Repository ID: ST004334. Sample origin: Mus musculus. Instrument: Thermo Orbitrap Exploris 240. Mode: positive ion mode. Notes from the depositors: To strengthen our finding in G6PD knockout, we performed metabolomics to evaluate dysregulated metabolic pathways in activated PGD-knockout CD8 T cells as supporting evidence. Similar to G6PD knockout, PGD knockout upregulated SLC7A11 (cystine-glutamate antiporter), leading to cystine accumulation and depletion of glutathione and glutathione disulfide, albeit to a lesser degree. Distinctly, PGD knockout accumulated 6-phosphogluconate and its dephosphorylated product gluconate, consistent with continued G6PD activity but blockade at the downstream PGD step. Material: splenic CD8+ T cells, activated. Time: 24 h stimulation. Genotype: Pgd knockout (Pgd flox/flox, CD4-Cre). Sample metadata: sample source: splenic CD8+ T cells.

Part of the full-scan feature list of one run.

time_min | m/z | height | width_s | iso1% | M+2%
10.32 | 297.202 | 5.7e5 | 124 | - | -
10.32 | 350.049 | 1.2e5 | 17 | 6 | -
10.32 | 184.045 | 7.3e4 | 19 | - | -
10.32 | 198.043 | 3.5e4 | 18 | - | -
10.35 | 148.004 | 5.7e5 | 14 | - | -
10.35 | 253.176 | 3.4e5 | 18 | - | -
10.35 | 181.029 | 2.2e5 | 18 | 4 | -
10.35 | 165.052 | 1.6e5 | 9 | - | -
10.35 | 475.063 | 8.8e4 | 14 | - | -
10.35 | 353.053 | 3.4e4 | 16 | - | -
10.37 | 357.088 | 5.1e4 | 9 | 14 | -
10.37 | 328.067 | 4.9e4 | 16 | - | -
10.37 | 383.116 | 4.2e4 | 12 | - | -
10.37 | 453.082 | 3.5e4 | 12 | - | -
10.37 | 497.045 | 3.3e4 | 14 | - | -
10.40 | 393.159 | 1.9e5 | 9 | 18 | 4
10.40 | 687.216 | 3.2e4 | 9 | - | -
10.42 | 201.984 | 1.9e5 | 12 | - | -
10.42 | 444.125 | 9.4e4 | 14 | 20 | 8
10.42 | 316.982 | 7.4e4 | 18 | - | -
10.42 | 323.077 | 5.9e4 | 12 | - | -
10.42 | 463.979 | 3.1e4 | 16 | - | -
10.45 | 146.980 | 4.7e5 | 10 | - | -
10.45 | 169.986 | 3.9e5 | 16 | - | -
10.45 | 420.015 | 1.6e5 | 15 | 5 | -
10.45 | 138.055 | 8.8e4 | 17 | - | -
10.45 | 295.000 | 7.7e4 | 14 | - | -
10.45 | 441.997 | 7.4e4 | 15 | - | -
10.45 | 185.959 | 5.6e4 | 20 | - | -
10.45 | 186.008 | 5.4e4 | 7 | - | -
10.45 | 123.964 | 4.6e4 | 14 | - | -
10.45 | 567.011 | 3.6e4 | 12 | - | -
10.47 | 201.073 | 7.1e4 | 6 | - | -
10.49 | 141.066 | 5.2e5 | 9 | 3 | -
10.49 | 213.027 | 2.3e5 | 6 | - | -
10.49 | 123.055 | 4.7e4 | 7 | - | -
10.49 | 155.042 | 4.7e4 | 4 | - | -
10.49 | 410.120 | 3.0e4 | 13 | - | -
10.51 | 234.170 | 6.2e5 | 6 | 10 | -
10.51 | 158.045 | 4.1e5 | 6 | - | -
10.51 | 156.077 | 1.9e5 | 6 | - | -
10.51 | 130.050 | 1.7e5 | 7 | - | -
10.51 | 411.136 | 1.3e5 | 6 | - | -
10.51 | 375.065 | 1.2e5 | 7 | - | -
10.51 | 349.007 | 9.3e4 | 6 | - | -
10.51 | 294.155 | 8.4e4 | 7 | - | -
10.51 | 157.061 | 7.8e4 | 6 | - | -
10.51 | 233.124 | 7.6e4 | 6 | - | -
10.51 | 147.076 | 5.2e4 | 6 | - | -
10.51 | 212.128 | 5.0e4 | 7 | - | -
10.51 | 381.223 | 4.8e4 | 6 | - | -
10.51 | 595.051 | 4.2e4 | 10 | - | -
10.51 | 368.962 | 3.9e4 | 6 | - | -
10.51 | 206.150 | 3.8e4 | 7 | - | -
10.51 | 351.212 | 3.6e4 | 7 | - | -
10.51 | 312.111 | 3.5e4 | 6 | - | -
10.51 | 367.207 | 3.1e4 | 4 | - | -
10.53 | 180.999 | 6.3e5 | 8 | 4 | 6
10.53 | 344.228 | 5.7e5 | 20 | 15 | 2
10.53 | 376.051 | 4.7e5 | 5 | - | -
10.53 | 501.066 | 3.2e5 | 5 | - | -
10.53 | 269.124 | 1.8e5 | 7 | 11 | -
10.53 | 370.110 | 1.7e5 | 6 | - | -
10.53 | 626.080 | 1.5e5 | 5 | - | -
10.53 | 143.048 | 1.5e5 | 7 | - | -
10.53 | 127.050 | 1.5e5 | 5 | - | -
10.53 | 323.040 | 1.4e5 | 7 | - | -
10.53 | 127.021 | 1.3e5 | 5 | - | -
10.53 | 648.062 | 1.3e5 | 7 | 37 | 15
10.53 | 202.082 | 1.3e5 | 5 | - | -
10.53 | 292.150 | 1.3e5 | 6 | - | -
10.53 | 573.069 | 1.2e5 | 8 | 14 | 27
10.53 | 478.098 | 9.7e4 | 6 | - | -
10.53 | 242.113 | 9.5e4 | 6 | - | -
10.53 | 133.061 | 9.0e4 | 6 | - | -
10.53 | 470.162 | 8.9e4 | 5 | - | -
10.53 | 199.025 | 6.8e4 | 8 | - | -
10.53 | 227.660 | 6.3e4 | 8 | - | -
10.53 | 378.047 | 5.8e4 | 5 | - | -
10.53 | 698.084 | 5.7e4 | 7 | - | -
10.53 | 368.138 | 5.4e4 | 8 | - | -
10.53 | 751.095 | 5.4e4 | 5 | - | -
10.53 | 267.109 | 5.3e4 | 5 | - | -
10.53 | 260.139 | 5.0e4 | 7 | - | -
10.53 | 166.058 | 5.0e4 | 41 | - | -
10.53 | 151.983 | 4.8e4 | 8 | - | -
10.53 | 503.061 | 4.6e4 | 4 | - | -
10.53 | 845.081 | 4.4e4 | 8 | - | -
10.53 | 823.098 | 4.3e4 | 5 | - | -
10.53 | 518.092 | 4.3e4 | 4 | - | -
10.53 | 120.011 | 4.3e4 | 10 | - | -
10.53 | 258.108 | 4.3e4 | 5 | - | -
10.53 | 356.145 | 3.9e4 | 6 | - | -
10.53 | 209.103 | 3.8e4 | 5 | - | -
10.53 | 135.101 | 3.5e4 | 10 | - | -
10.53 | 218.138 | 3.5e4 | 5 | - | -
10.53 | 539.022 | 3.4e4 | 8 | - | -
10.53 | 227.102 | 3.4e4 | 5 | - | -
10.53 | 152.020 | 3.2e4 | 8 | - | -
10.53 | 304.175 | 3.2e4 | 14 | - | -
10.53 | 628.075 | 3.1e4 | 4 | - | -
10.53 | 416.264 | 3.1e4 | 4 | - | -
10.55 | 773.077 | 5.2e5 | 8 | 19 | 26
10.55 | 157.133 | 3.7e5 | 11 | 7 | -
10.55 | 398.033 | 3.6e5 | 16 | 6 | 14
10.55 | 255.109 | 3.0e5 | 7 | 9 | -
10.55 | 618.145 | 1.6e5 | 7 | 15 | 19
10.55 | 743.159 | 1.4e5 | 7 | 21 | 19
10.55 | 585.555 | 1.3e5 | 7 | 51 | -
10.55 | 307.096 | 1.1e5 | 8 | - | -
10.55 | 212.149 | 7.9e4 | 8 | - | -
10.55 | 898.092 | 7.1e4 | 5 | 37 | -
10.55 | 557.125 | 6.6e4 | 8 | - | -
10.55 | 183.037 | 6.0e4 | 7 | - | -
10.55 | 710.569 | 5.7e4 | 5 | 47 | -
10.55 | 868.174 | 5.2e4 | 5 | - | -
10.55 | 123.044 | 5.0e4 | 10 | - | -
10.55 | 127.019 | 4.7e4 | 5 | - | -
10.55 | 695.611 | 4.2e4 | 5 | - | -
10.55 | 160.060 | 3.9e4 | 5 | - | -
10.55 | 586.056 | 3.8e4 | 5 | 48 | -
10.55 | 648.563 | 3.5e4 | 5 | - | -
10.55 | 185.164 | 3.5e4 | 8 | - | -
10.55 | 207.159 | 3.4e4 | 10 | - | -
10.55 | 368.115 | 3.4e4 | 4 | - | -
10.55 | 993.189 | 3.2e4 | 4 | - | -
10.55 | 225.098 | 3.2e4 | 7 | - | -
10.55 | 420.332 | 3.2e4 | 17 | - | -
10.55 | 210.196 | 3.2e4 | 8 | - | -
10.55 | 682.139 | 3.1e4 | 5 | - | -
10.55 | 448.054 | 3.1e4 | 5 | - | -
10.56 | 243.101 | 6.2e5 | 7 | 6 | 3
10.56 | 523.048 | 4.0e5 | 10 | 12 | 13
10.56 | 493.130 | 3.0e5 | 7 | 11 | 11
10.56 | 391.284 | 2.0e5 | 20 | 21 | -
10.56 | 795.059 | 1.1e5 | 10 | 20 | 25
10.56 | 273.018 | 1.1e5 | 12 | - | -
10.56 | 765.141 | 7.4e4 | 7 | - | -
10.56 | 234.027 | 6.4e4 | 25 | - | -
10.56 | 596.546 | 6.2e4 | 7 | - | -
10.56 | 460.540 | 5.7e4 | 7 | - | -
10.56 | 534.038 | 5.5e4 | 8 | - | -
10.56 | 126.026 | 5.4e4 | 6 | - | -
10.56 | 163.977 | 4.9e4 | 23 | - | -
10.56 | 413.141 | 4.7e4 | 7 | - | -
10.56 | 670.044 | 4.6e4 | 10 | - | -
10.56 | 282.119 | 4.6e4 | 10 | - | -
10.56 | 449.337 | 4.4e4 | 15 | - | -
10.56 | 484.138 | 4.1e4 | 8 | - | -
10.56 | 659.053 | 4.0e4 | 5 | 67 | -
10.56 | 337.142 | 3.5e4 | 10 | - | -
10.56 | 471.531 | 3.3e4 | 11 | 45 | -
10.56 | 351.158 | 3.1e4 | 17 | - | -
10.58 | 122.081 | 4.0e5 | 8 | - | -
10.58 | 148.097 | 2.4e5 | 15 | - | -
10.58 | 545.030 | 9.0e4 | 14 | - | -
10.58 | 239.021 | 6.0e4 | 27 | - | -
10.58 | 470.036 | 4.6e4 | 13 | - | -
10.58 | 390.097 | 4.5e4 | 7 | - | -
10.58 | 817.041 | 4.4e4 | 14 | - | -
10.58 | 324.158 | 4.4e4 | 16 | - | -
10.61 | 169.986 | 3.5e5 | 8 | - | -
10.61 | 381.105 | 1.5e5 | 14 | 16 | -
10.61 | 316.982 | 7.9e4 | 6 | - | -
10.61 | 441.997 | 6.6e4 | 4 | - | -
10.61 | 397.079 | 4.9e4 | 11 | - | -
10.61 | 235.981 | 3.5e4 | 7 | - | -
10.64 | 220.007 | 3.6e5 | 9 | - | -
10.64 | 286.107 | 1.3e5 | 12 | 16 | -
10.64 | 149.023 | 5.9e4 | 8 | - | -
10.66 | 140.068 | 1.7e5 | 10 | - | -
10.66 | 204.063 | 5.2e4 | 11 | - | -
10.69 | 241.989 | 1.8e5 | 15 | - | -
10.69 | 186.087 | 4.8e4 | 8 | - | -
10.72 | 122.081 | 4.6e5 | 13 | 3 | -
10.72 | 162.050 | 1.8e5 | 19 | - | -
10.72 | 395.195 | 6.7e4 | 34 | - | -
10.75 | 233.063 | 3.6e5 | 25 | - | -
10.75 | 262.164 | 7.6e4 | 24 | 13 | -
10.75 | 204.130 | 6.5e4 | 25 | - | -
10.75 | 422.195 | 6.3e4 | 40 | 22 | -
10.75 | 226.045 | 5.7e4 | 16 | - | -
10.75 | 239.001 | 5.3e4 | 23 | - | -
10.75 | 229.050 | 4.5e4 | 23 | - | -
10.75 | 348.176 | 4.3e4 | 39 | - | -
10.75 | 263.037 | 3.9e4 | 24 | - | -
10.75 | 295.128 | 3.3e4 | 13 | - | -
10.77 | 301.111 | 6.1e4 | 16 | - | -
10.77 | 272.112 | 3.7e4 | 39 | - | -
10.80 | 204.116 | 8.1e4 | 6 | - | -
10.80 | 195.117 | 3.4e4 | 33 | - | -
10.83 | 157.083 | 1.6e5 | 18 | 5 | -
10.83 | 173.078 | 1.6e5 | 31 | - | -
10.83 | 202.043 | 7.3e4 | 14 | - | -
10.85 | 273.108 | 2.8e5 | 12 | 8 | -
10.85 | 162.008 | 1.7e5 | 32 | - | -
10.85 | 245.149 | 1.3e5 | 16 | 9 | -
10.85 | 150.127 | 1.0e5 | 119 | - | -
10.85 | 268.014 | 3.0e4 | 15 | - | -
10.88 | 139.123 | 3.7e5 | 7 | 5 | -
10.88 | 128.953 | 1.6e5 | 16 | - | -
10.88 | 144.927 | 4.5e4 | 18 | - | -
10.88 | 185.164 | 3.5e4 | 9 | - | -
10.88 | 325.150 | 3.0e4 | 9 | - | -
10.90 | 233.915 | 2.8e5 | 29 | 8 | 90
10.90 | 240.180 | 1.3e5 | 26 | 9 | -
10.90 | 267.097 | 9.6e4 | 10 | 13 | -
10.90 | 164.006 | 7.3e4 | 32 | - | -
10.90 | 284.206 | 5.9e4 | 31 | - | -
10.90 | 342.113 | 4.6e4 | 7 | - | -
10.93 | 217.104 | 4.0e5 | 17 | - | -
10.93 | 122.081 | 3.6e5 | 9 | - | -
10.93 | 281.048 | 1.2e5 | 25 | - | -
10.93 | 194.102 | 8.6e4 | 33 | - | -
10.93 | 136.112 | 5.9e4 | 118 | - | -
10.93 | 289.079 | 5.1e4 | 11 | - | -
10.93 | 385.003 | 4.9e4 | 9 | - | -
10.93 | 188.006 | 4.2e4 | 25 | - | -
10.93 | 324.845 | 3.5e4 | 25 | - | -
10.93 | 460.238 | 3.3e4 | 11 | - | -
10.95 | 250.941 | 1.4e5 | 29 | - | -
10.95 | 186.008 | 9.9e4 | 25 | - | -
10.95 | 225.034 | 8.8e4 | 12 | - | -
10.95 | 370.154 | 8.7e4 | 35 | - | -
10.95 | 237.911 | 4.7e4 | 25 | - | -
10.97 | 383.115 | 4.4e5 | 16 | 13 | -
10.97 | 122.096 | 3.6e5 | 19 | 7 | -
10.97 | 385.122 | 2.2e5 | 14 | 26 | 14
10.97 | 219.026 | 1.5e5 | 23 | - | -
10.97 | 359.124 | 1.4e5 | 27 | - | -
10.97 | 312.105 | 4.4e4 | 16 | - | -
10.97 | 305.066 | 4.3e4 | 8 | - | -
10.97 | 227.050 | 3.4e4 | 9 | - | -
10.99 | 323.076 | 6.0e5 | 11 | 7 | 20
10.99 | 121.966 | 1.7e5 | 34 | - | -
10.99 | 252.939 | 1.2e5 | 27 | - | -
10.99 | 339.050 | 9.7e4 | 9 | - | -
10.99 | 257.178 | 7.4e4 | 31 | - | -
10.99 | 298.149 | 4.7e4 | 10 | - | -
10.99 | 288.087 | 4.7e4 | 16 | - | -
10.99 | 430.161 | 4.1e4 | 14 | - | -
10.99 | 351.088 | 4.0e4 | 13 | - | -
10.99 | 385.131 | 3.4e4 | 11 | - | -
11.01 | 132.102 | 5.9e5 | 34 | - | -
11.01 | 241.154 | 5.3e5 | 23 | 11 | -
11.01 | 301.204 | 1.5e5 | 34 | - | -
11.01 | 212.149 | 8.6e4 | 25 | - | -
11.01 | 181.033 | 8.5e4 | 25 | - | -
11.01 | 178.159 | 7.4e4 | 96 | - | -
11.01 | 123.964 | 6.5e4 | 33 | - | -
11.01 | 277.089 | 5.5e4 | 12 | - | -
11.02 | 133.086 | 2.5e5 | 50 | - | -
11.02 | 179.035 | 1.9e5 | 28 | - | -
11.02 | 169.097 | 1.2e5 | 20 | 9 | -
11.02 | 309.041 | 9.0e4 | 10 | - | -
11.02 | 145.049 | 7.0e4 | 18 | - | -
11.02 | 135.101 | 4.6e4 | 33 | - | -
11.02 | 221.033 | 3.8e4 | 20 | - | -
11.02 | 170.081 | 3.5e4 | 56 | - | -
11.02 | 191.164 | 3.1e4 | 34 | - | -
11.04 | 202.078 | 5.7e5 | 69 | - | -
11.04 | 349.073 | 1.3e5 | 16 | 8 | 23
11.04 | 204.129 | 1.0e5 | 19 | - | -
11.04 | 221.042 | 9.8e4 | 15 | - | -
11.04 | 164.143 | 9.5e4 | 119 | - | -
11.04 | 302.070 | 7.2e4 | 16 | - | -
11.04 | 215.138 | 6.7e4 | 37 | - | -
11.04 | 306.029 | 5.0e4 | 17 | - | -
11.04 | 415.099 | 3.7e4 | 10 | 31 | -
11.06 | 204.118 | 1.1e5 | 19 | - | -
11.06 | 393.116 | 1.1e5 | 15 | 14 | 29
11.06 | 227.658 | 4.3e4 | 20 | - | -
11.06 | 420.331 | 3.6e4 | 34 | 30 | -
11.06 | 195.117 | 3.4e4 | 38 | - | -
11.06 | 212.063 | 3.2e4 | 8 | - | -
11.08 | 307.026 | 2.3e5 | 17 | - | -
11.08 | 309.032 | 5.0e4 | 17 | - | -
11.08 | 407.075 | 4.9e4 | 40 | - | -
11.08 | 305.043 | 3.7e4 | 37 | - | -
11.08 | 195.117 | 3.2e4 | 16 | - | -
11.10 | 122.096 | 3.5e5 | 18 | - | -
11.10 | 188.066 | 5.8e4 | 11 | - | -
11.10 | 195.128 | 3.4e4 | 55 | - | -
11.16 | 205.075 | 7.1e4 | 14 | - | -
11.16 | 416.212 | 3.7e4 | 12 | - | -
11.16 | 440.155 | 3.4e4 | 8 | - | -
11.18 | 261.144 | 2.1e5 | 10 | 10 | -
11.18 | 130.086 | 1.3e5 | 18 | - | -
11.18 | 388.152 | 3.0e4 | 22 | - | -
11.20 | 325.088 | 3.5e5 | 11 | 10 | 7
11.20 | 247.057 | 1.5e5 | 10 | - | -
11.20 | 386.146 | 6.5e4 | 20 | 14 | -
11.20 | 195.126 | 6.0e4 | 6 | - | -
11.20 | 269.039 | 5.5e4 | 11 | - | -
11.20 | 392.105 | 3.8e4 | 40 | - | -
11.20 | 392.111 | 3.4e4 | 41 | - | -
11.22 | 151.096 | 5.9e5 | 49 | - | -
11.22 | 158.092 | 2.5e5 | 10 | - | -
11.22 | 183.112 | 2.4e5 | 18 | - | -
11.22 | 160.108 | 5.6e4 | 20 | - | -
11.22 | 372.186 | 3.1e4 | 13 | - | -
11.24 | 203.059 | 3.4e4 | 41 | - | -
11.26 | 205.071 | 2.4e5 | 18 | - | -
11.26 | 183.086 | 7.5e4 | 20 | - | -
11.26 | 162.076 | 6.5e4 | 36 | - | -
11.28 | 187.107 | 6.9e4 | 9 | - | -
11.30 | 274.091 | 5.3e4 | 11 | 18 | -
11.30 | 314.084 | 4.1e4 | 11 | - | -
11.33 | 180.086 | 3.8e5 | 25 | 5 | 17
11.33 | 259.092 | 6.0e4 | 11 | 9 | -
11.35 | 158.092 | 2.9e5 | 11 | 5 | -
11.35 | 217.105 | 2.6e5 | 12 | - | -
11.35 | 204.056 | 2.2e5 | 22 | - | -
11.35 | 290.075 | 1.2e5 | 21 | - | -
11.37 | 291.079 | 8.5e4 | 21 | 19 | -
11.37 | 205.073 | 8.2e4 | 13 | - | -
11.37 | 203.042 | 3.8e4 | 23 | - | -
11.37 | 282.087 | 3.0e4 | 21 | 25 | -
11.42 | 202.078 | 5.4e5 | 10 | - | -
11.47 | 144.982 | 6.1e5 | 7 | - | -
11.49 | 195.126 | 7.0e4 | 8 | - | -
11.51 | 202.078 | 5.4e5 | 6 | - | -
11.51 | 391.101 | 3.8e5 | 39 | - | -
11.51 | 122.096 | 3.0e5 | 177 | - | -
11.51 | 217.105 | 3.0e5 | 6 | - | -
11.51 | 279.038 | 3.8e4 | 41 | - | -
11.51 | 257.575 | 3.6e4 | 12 | - | -
11.53 | 219.019 | 4.3e5 | 32 | 4 | 39
11.53 | 393.108 | 1.9e5 | 39 | 9 | 11
11.53 | 390.105 | 9.0e4 | 39 | - | -
11.53 | 225.075 | 3.2e4 | 11 | 25 | -
11.53 | 237.005 | 3.1e4 | 14 | - | -
11.56 | 248.149 | 2.6e5 | 18 | 7 | -
11.58 | 138.052 | 3.8e5 | 6 | - | -
11.58 | 263.073 | 1.1e5 | 40 | - | -
11.58 | 309.949 | 4.4e4 | 14 | - | -
11.58 | 231.133 | 4.0e4 | 17 | - | -
11.58 | 413.083 | 3.4e4 | 10 | - | -
11.60 | 144.982 | 6.1e5 | 6 | - | -
11.60 | 361.139 | 5.6e4 | 13 | 18 | -
11.60 | 307.951 | 4.7e4 | 14 | - | -
11.63 | 202.069 | 1.1e5 | 6 | - | -
11.63 | 195.118 | 4.1e4 | 13 | - | -
11.63 | 277.089 | 3.8e4 | 12 | - | -
11.65 | 323.077 | 4.7e5 | 9 | 7 | 22
11.65 | 339.051 | 7.0e4 | 9 | - | -
11.65 | 305.066 | 3.1e4 | 11 | - | -
11.68 | 177.062 | 6.1e5 | 10 | 2 | -
11.68 | 151.097 | 5.5e5 | 6 | - | -
11.68 | 221.026 | 3.9e5 | 10 | - | -
11.68 | 160.034 | 2.2e5 | 9 | - | -
11.68 | 134.056 | 1.2e5 | 8 | - | -
11.68 | 419.062 | 6.6e4 | 8 | - | -
11.68 | 139.011 | 5.2e4 | 8 | - | -
11.68 | 215.018 | 5.1e4 | 8 | - | -
11.68 | 340.098 | 4.2e4 | 15 | - | -
11.68 | 385.004 | 3.9e4 | 11 | - | -
11.68 | 237.000 | 3.8e4 | 8 | - | -
11.68 | 299.121 | 3.6e4 | 17 | - | -
11.68 | 292.125 | 3.4e4 | 10 | - | -
11.70 | 154.026 | 6.2e4 | 10 | - | -
11.70 | 358.071 | 5.6e4 | 10 | - | -
11.73 | 202.069 | 3.2e5 | 12 | 3 | 13
11.73 | 297.080 | 6.3e4 | 13 | - | -
11.76 | 132.102 | 3.8e5 | 10 | - | -
11.76 | 250.941 | 8.6e4 | 25 | - | -
11.76 | 395.195 | 3.1e4 | 19 | - | -
11.79 | 162.009 | 1.7e5 | 28 | - | -
11.79 | 252.939 | 7.6e4 | 27 | - | -
11.79 | 164.007 | 7.1e4 | 27 | - | -
11.79 | 200.027 | 6.4e4 | 13 | - | -
11.79 | 314.085 | 4.1e4 | 19 | - | -
11.79 | 225.034 | 3.2e4 | 30 | - | -
11.83 | 128.954 | 2.9e5 | 9 | - | -
11.83 | 274.092 | 5.0e4 | 18 | - | -
11.86 | 157.133 | 3.0e5 | 44 | 4 | -
11.86 | 139.123 | 2.3e5 | 44 | - | -
11.89 | 128.071 | 1.6e5 | 17 | 3 | -
11.95 | 217.105 | 4.6e5 | 29 | - | -
11.95 | 304.060 | 3.5e4 | 12 | - | -
11.98 | 146.980 | 4.6e5 | 47 | - | -
11.98 | 128.953 | 4.0e5 | 10 | - | -
12.01 | 173.078 | 2.7e5 | 76 | - | -
12.01 | 242.972 | 4.1e4 | 25 | - | -
12.05 | 157.084 | 3.5e5 | 39 | - | -
12.05 | 234.918 | 6.8e4 | 22 | - | -
12.08 | 168.946 | 8.8e4 | 24 | - | -
12.08 | 195.128 | 4.0e4 | 67 | - | -
12.12 | 202.078 | 4.9e5 | 14 | - | -
12.12 | 217.105 | 4.7e5 | 77 | - | -
12.16 | 245.107 | 2.6e5 | 16 | 5 | -
12.16 | 186.009 | 1.2e5 | 80 | - | -
12.16 | 297.093 | 3.3e4 | 17 | - | -
12.19 | 146.980 | 5.6e5 | 15 | - | -
12.19 | 130.086 | 1.5e5 | 18 | - | -
12.19 | 148.097 | 9.7e4 | 31 | - | -
12.19 | 148.042 | 6.8e4 | 29 | - | -
12.22 | 132.102 | 5.2e5 | 27 | - | -
12.22 | 133.086 | 2.4e5 | 50 | - | -
12.25 | 263.011 | 9.8e4 | 12 | - | -
